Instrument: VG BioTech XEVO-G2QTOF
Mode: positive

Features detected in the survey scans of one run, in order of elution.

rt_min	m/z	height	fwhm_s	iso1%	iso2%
4.78	819.307	7.2e2	1	-	-
4.78	820.282	5.3e2	0	-	-
4.78	110.019	5.1e2	2	-	-
4.78	606.276	5.9e2	1	35	-
4.78	449.100	5.5e2	2	-	-
4.78	433.116	8.8e2	3	-	-
4.78	509.195	8.3e2	3	-	-
4.78	819.259	7.4e2	2	-	-
4.78	495.168	5.4e2	1	-	-
4.78	636.260	1.6e3	1	-	-
4.78	1104.438	9.0e2	2	-	-
4.79	705.241	1.1e3	1	-	-
4.79	1294.400	5.7e2	1	-	-
4.79	111.021	8.2e2	3	-	-
4.79	602.240	7.5e2	1	-	-
4.79	1293.372	6.1e2	1	-	-
4.79	449.117	5.6e2	1	31	-
4.79	1297.438	1.5e3	1	-	-
4.79	1290.374	7.3e2	3	-	-
4.79	1296.469	8.6e2	1	-	-
4.79	1106.433	6.3e2	1	-	-
4.79	1286.409	5.6e2	2	-	-
4.79	664.223	8.8e2	1	-	-
4.80	819.282	1.5e3	1	34	-
4.80	158.962	1.1e3	10	-	-
4.80	634.215	1.1e3	1	-	-
4.80	1298.428	8.3e2	2	-	-
4.80	1290.406	5.6e2	1	64	-
4.80	664.211	1.3e3	2	-	-
4.80	620.245	9.6e2	1	-	-
4.80	777.263	8.4e2	1	-	-
4.80	631.219	5.8e2	1	-	-
4.80	110.021	5.2e2	1	-	-
4.80	1293.898	6.1e2	2	85	-
4.80	449.107	8.3e2	3	-	-
4.81	620.253	1.3e3	1	27	-
4.81	664.195	5.6e2	1	-	-
4.81	635.228	5.2e2	1	-	-
4.81	1340.437	1.0e3	1	-	-
4.81	650.282	8.2e2	1	-	-
4.81	649.153	6.7e2	3	-	-
4.81	604.258	8.7e2	3	62	-
4.81	661.246	6.6e2	1	-	-
4.81	761.260	1.2e3	2	-	-
4.81	836.292	8.0e2	1	-	-
4.82	635.237	7.8e2	1	-	-
4.82	620.264	6.8e2	1	-	-
4.82	1339.465	1.3e3	2	-	-
4.82	819.290	5.8e2	1	-	-
4.82	576.268	5.7e2	3	-	-
4.82	693.223	9.3e2	1	-	-
4.82	1340.454	7.6e2	1	57	17
4.82	632.205	7.5e2	1	-	-
4.82	1104.437	5.4e2	0	-	-
4.83	627.173	6.0e2	1	-	-
4.83	777.248	8.1e2	1	-	-
4.83	728.176	5.6e2	2	-	-
4.83	158.004	5.5e2	2	-	-
4.83	661.267	5.5e2	1	-	-
4.83	553.242	5.2e2	1	-	-
4.83	1379.440	9.5e2	2	-	-
4.83	810.340	7.8e2	1	-	-
4.83	604.270	6.4e2	1	-	-
4.83	1379.471	5.2e2	1	-	-
4.84	673.204	6.6e2	1	-	-
4.84	835.276	1.8e3	2	49	17
4.84	509.196	1.4e3	1	-	-
4.84	627.179	9.9e2	3	-	-
4.84	553.239	6.2e2	2	-	-
4.84	634.226	5.9e2	1	45	-
4.84	818.289	9.5e2	1	-	-
4.84	835.304	7.2e2	0	-	-
4.84	177.054	5.4e2	1	-	-
4.85	708.286	6.6e2	1	36	-
4.85	417.157	5.8e2	1	-	-
4.85	553.252	7.3e2	3	-	-
4.85	484.208	5.3e2	2	-	-
4.85	708.297	7.7e2	2	-	-
4.86	627.166	6.8e2	1	-	-
4.86	510.182	5.5e2	1	-	-
4.86	808.323	1.4e3	1	-	-
4.86	501.215	1.1e3	2	-	-
4.86	610.175	8.2e2	1	-	-
4.86	562.410	1.3e3	3	-	-
4.86	509.172	8.7e2	1	-	-
4.86	636.319	6.0e2	1	-	-
4.87	1339.445	6.5e2	1	41	-
4.87	1338.425	1.3e3	2	41	20
4.87	778.249	9.9e2	1	-	-
4.87	835.303	6.5e2	1	-	-
4.87	809.337	6.1e2	1	-	-
4.87	483.205	1.3e3	3	-	-
4.87	512.203	1.2e3	3	-	-
4.87	808.347	5.7e2	1	-	-
4.87	1286.389	5.6e2	1	-	-
4.87	563.419	5.4e2	3	-	-
4.88	1106.425	5.2e2	1	-	-
4.88	457.201	1.2e3	1	-	-
4.88	808.317	1.2e3	1	-	-
4.88	631.203	1.7e3	3	42	-
4.88	1105.394	8.2e2	2	-	-
4.88	636.332	5.4e2	1	48	-
4.88	1284.879	5.2e2	1	-	-
4.88	1274.375	1.7e3	2	74	96
4.88	501.222	7.8e2	1	-	-
4.88	1058.416	7.0e2	1	-	-
4.88	1284.917	5.8e2	1	-	-
4.88	1186.548	5.7e2	1	-	-
4.89	602.243	9.1e2	1	-	-
4.89	652.215	8.5e2	2	-	-
4.89	1286.913	8.1e2	2	-	-
4.89	495.206	8.4e2	1	-	-
4.89	629.203	1.1e3	2	-	-
4.89	593.170	1.0e3	2	-	-
4.89	834.281	8.4e2	2	-	-
4.89	1285.932	6.3e2	1	-	-
4.89	612.185	5.6e2	1	-	-
4.89	1285.908	9.6e2	2	-	-
4.89	634.735	5.6e2	1	-	-
4.89	495.202	1.0e3	1	-	-
4.89	620.256	5.7e2	1	-	-
4.89	529.200	5.2e2	1	-	-
4.90	1114.456	5.3e2	1	49	-
4.90	593.179	8.2e2	1	-	-
4.90	207.067	7.6e2	2	-	-
4.90	1295.415	6.7e2	1	-	-
4.90	1286.406	9.3e2	1	-	-
4.90	808.334	8.3e2	1	-	-
4.90	531.224	1.1e3	3	-	-
4.90	483.203	1.0e3	3	-	-
4.90	1107.411	5.7e2	1	-	-
4.90	192.148	1.1e3	1	-	-
4.90	502.272	1.0e3	1	-	-
4.90	483.215	7.5e2	1	-	-
4.90	581.207	5.1e2	2	-	-
4.90	359.282	1.3e3	1	-	-
4.90	465.191	6.3e2	1	-	-
4.90	111.021	5.4e2	3	-	-
4.91	512.198	9.0e2	2	-	-
4.91	323.257	6.5e2	2	-	-
4.91	493.191	6.3e2	1	-	-
4.91	656.166	6.2e2	2	-	-
4.91	611.182	1.4e3	3	-	-
4.91	627.193	5.3e2	1	-	-
4.91	359.278	1.0e3	3	-	-
4.91	627.170	1.7e3	0	-	-
4.91	449.110	9.2e2	7	-	-
4.92	502.266	1.7e3	2	34	-
4.92	662.234	7.6e2	2	-	-
4.92	618.239	1.1e3	2	-	-
4.92	459.215	5.6e2	3	-	-
4.92	1129.439	5.4e2	1	-	-
4.92	549.126	1.5e3	2	-	-
4.92	690.217	1.2e3	2	-	-
4.92	778.276	5.6e2	1	-	-
4.93	549.134	1.2e3	1	-	-
4.93	1275.375	6.9e2	3	-	-
4.93	581.199	5.6e2	1	-	-
4.93	630.192	1.1e3	1	-	-
4.93	913.409	8.7e2	1	-	-
4.93	519.186	5.7e2	1	-	-
4.93	137.097	1.3e3	3	-	-
4.93	655.189	6.1e2	1	-	-
4.93	545.214	5.8e2	1	-	-
4.94	650.210	1.6e3	1	-	-
4.94	467.210	1.3e3	1	-	-
4.94	403.176	1.1e3	4	-	-
4.94	566.180	1.1e3	1	-	-
4.94	690.237	8.4e2	1	-	-
4.94	339.257	7.1e2	1	-	-
4.94	422.189	1.2e3	1	20	-
4.94	1274.379	1.0e3	1	-	-
4.94	417.150	6.7e2	0	-	-
4.94	611.169	1.6e3	4	-	-
4.94	502.273	6.9e2	1	-	-
4.94	1254.328	1.3e3	1	-	-
4.94	321.238	5.9e2	1	-	-
4.94	1173.376	5.3e2	1	-	-
4.95	321.245	7.4e2	4	-	-
4.95	581.167	7.1e2	4	-	-
4.95	339.254	6.4e2	1	-	-
4.95	467.207	1.7e3	2	-	-
4.95	591.151	1.6e3	3	-	-
4.95	546.200	8.1e2	1	-	-
4.95	573.140	8.0e2	2	47	-
4.95	611.147	5.4e2	1	-	-
4.95	547.163	5.1e2	1	-	-
4.95	493.188	1.4e3	3	32	-
4.95	483.212	6.7e2	1	-	-
4.95	642.240	5.1e2	2	65	-
4.95	491.177	1.3e3	1	-	-
4.95	125.060	1.2e3	3	-	-
4.95	660.251	7.8e2	1	-	-
4.95	618.251	6.5e2	1	-	-
4.95	1173.395	6.0e2	2	52	-
4.95	642.251	5.1e2	1	-	-
4.95	1253.364	1.6e3	1	-	-
4.96	679.265	9.0e2	3	-	-
4.96	1173.360	7.4e2	2	-	-
4.96	581.185	7.0e2	2	-	-
